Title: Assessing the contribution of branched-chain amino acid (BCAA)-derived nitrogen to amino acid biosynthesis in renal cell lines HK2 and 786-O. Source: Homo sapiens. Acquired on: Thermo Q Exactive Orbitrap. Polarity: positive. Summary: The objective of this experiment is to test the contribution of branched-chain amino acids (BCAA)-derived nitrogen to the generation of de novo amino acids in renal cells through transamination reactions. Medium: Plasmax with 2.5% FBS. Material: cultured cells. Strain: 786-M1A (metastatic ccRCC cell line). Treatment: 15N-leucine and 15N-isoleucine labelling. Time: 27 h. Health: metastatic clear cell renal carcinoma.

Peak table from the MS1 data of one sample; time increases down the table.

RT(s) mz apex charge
1272 556.440 8.1e4 -
1273 252.179 9.2e4 -
1273 202.107 8.4e4 -
1275 482.403 3.8e5 1
1275 526.429 2.8e5 1
1275 406.221 1.2e5 -
1275 293.221 1.0e5 -
1275 304.232 8.6e4 -
1276 232.190 5.2e5 -
1276 424.361 3.4e5 -
1276 306.253 2.8e5 -
1276 282.203 2.3e5 -
1276 468.388 2.2e5 -
1276 254.173 1.9e5 -
1276 294.205 8.6e4 -
1276 584.471 8.4e4 -
1277 88.075 1.0e6 -
1277 260.221 5.6e5 1
1277 438.377 4.8e5 1
1277 496.419 2.0e5 -
1277 220.132 1.7e5 -
1277 271.200 1.1e5 -
1277 256.174 1.1e5 -
1277 327.024 1.0e5 -
1277 144.065 8.8e4 -
1279 380.336 3.1e5 1
1279 452.393 2.7e5 1
1279 106.086 2.4e5 -
1279 332.161 2.2e5 -
1279 540.445 1.6e5 -
1279 161.095 1.5e5 -
1279 234.184 1.2e5 -
1279 123.964 8.9e4 -
1280 316.187 9.5e5 1
1280 394.351 4.5e5 -
1280 326.991 9.2e4 -
1280 133.085 8.7e4 -
1281 237.195 2.2e5 -
1281 238.179 1.7e5 -
1281 330.216 1.3e5 -
1281 213.184 1.0e5 -
1281 388.252 8.5e4 -
1281 194.153 8.4e4 -
1281 267.170 8.3e4 -
1283 251.174 4.4e5 -
1283 313.189 1.9e5 -
1283 212.080 1.1e5 -
1283 318.263 8.9e4 -
1283 152.043 8.3e4 -
1283 254.000 8.3e4 -
1284 336.309 2.3e5 -
1284 85.051 1.9e5 -
1284 208.169 1.6e5 -
1284 247.226 1.5e5 -
1284 327.027 1.1e5 -
1284 227.200 9.4e4 -
1284 684.200 8.0e4 -
1285 350.325 3.8e5 1
1285 326.208 2.4e5 -
1285 408.367 2.3e5 -
1285 230.247 1.8e5 -
1285 154.122 1.7e5 -
1285 209.164 1.6e5 -
1285 395.355 1.2e5 -
1285 306.299 1.1e5 -
1285 212.164 1.0e5 -
1285 235.179 9.5e4 -
1285 216.195 9.4e4 -
1285 264.252 8.8e4 -
1285 169.133 8.4e4 -
1286 290.185 3.7e5 1
1286 244.226 2.3e5 -
1286 364.341 2.1e5 -
1288 338.265 7.6e5 1
1288 179.106 9.6e4 -
1288 278.210 8.4e4 -
1289 196.169 1.3e5 -
1289 292.283 1.1e5 -
1289 224.164 8.0e4 -
1290 258.278 2.6e5 -
1290 205.085 1.7e5 -
1290 306.245 1.0e5 -
1290 122.060 8.0e4 -
1292 344.315 2.3e5 -
1292 301.140 1.7e5 -
1292 366.297 1.2e5 -
1293 315.252 1.2e5 -
1293 272.257 1.2e5 -
1293 228.195 1.0e5 -
1294 121.966 1.6e5 -
1294 130.966 1.3e5 -
1294 226.179 9.7e4 -
1294 221.153 8.3e4 -
1295 202.179 3.8e5 -
1295 172.169 1.5e5 -
1295 186.185 8.3e4 -
1297 144.976 8.6e4 -
1298 220.169 9.1e5 1
1299 247.180 1.3e5 -
1299 260.879 8.4e4 -
1301 200.200 2.3e5 -
1301 228.231 1.3e5 -
1303 419.314 1.6e5 1
1303 222.184 1.1e5 -
1304 139.123 9.0e4 -
1306 250.987 2.2e5 -
1306 144.988 9.8e4 -
1306 327.027 9.4e4 -
1306 447.345 8.8e4 -
1306 304.264 8.0e4 -
1312 181.169 1.1e5 -
1312 144.976 1.1e5 -
1317 195.185 8.0e4 -
1319 98.984 8.9e5 -
1320 189.997 1.4e5 -
1320 212.127 1.2e5 -
1324 372.231 3.9e5 1
1326 83.060 9.9e5 -
1328 144.976 9.5e4 -
1330 110.060 8.4e4 -
1332 151.032 1.1e6 1
1335 385.316 1.0e5 -
1344 329.024 8.1e4 -
1346 144.987 9.4e4 -
1347 144.976 1.0e5 -
1351 98.984 7.6e5 -
1363 144.987 9.5e4 -
1366 98.984 8.0e5 -
1369 474.803 8.3e4 -
1372 88.075 7.5e5 -
1374 358.215 1.6e5 -
1376 144.988 9.9e4 -
1381 315.299 1.6e5 -
1390 329.278 8.4e4 -
1395 144.987 9.4e4 -
1397 144.977 1.2e5 -
1397 212.086 1.1e5 -
1411 101.071 8.5e5 -
1412 144.976 1.1e5 -
1413 304.299 9.9e5 -
1413 212.086 1.0e5 -
1417 305.302 2.2e5 -
1433 212.104 9.3e4 -
1434 98.984 7.1e5 -
1434 144.976 8.9e4 -
1442 98.984 6.4e5 -
1446 144.986 1.1e5 -
1446 144.976 1.1e5 -
1453 212.084 9.9e4 -
1453 144.976 9.3e4 -
1456 98.984 7.1e5 -
1478 84.044 1.1e6 -
1478 98.984 6.5e5 -
1478 212.084 8.1e4 -
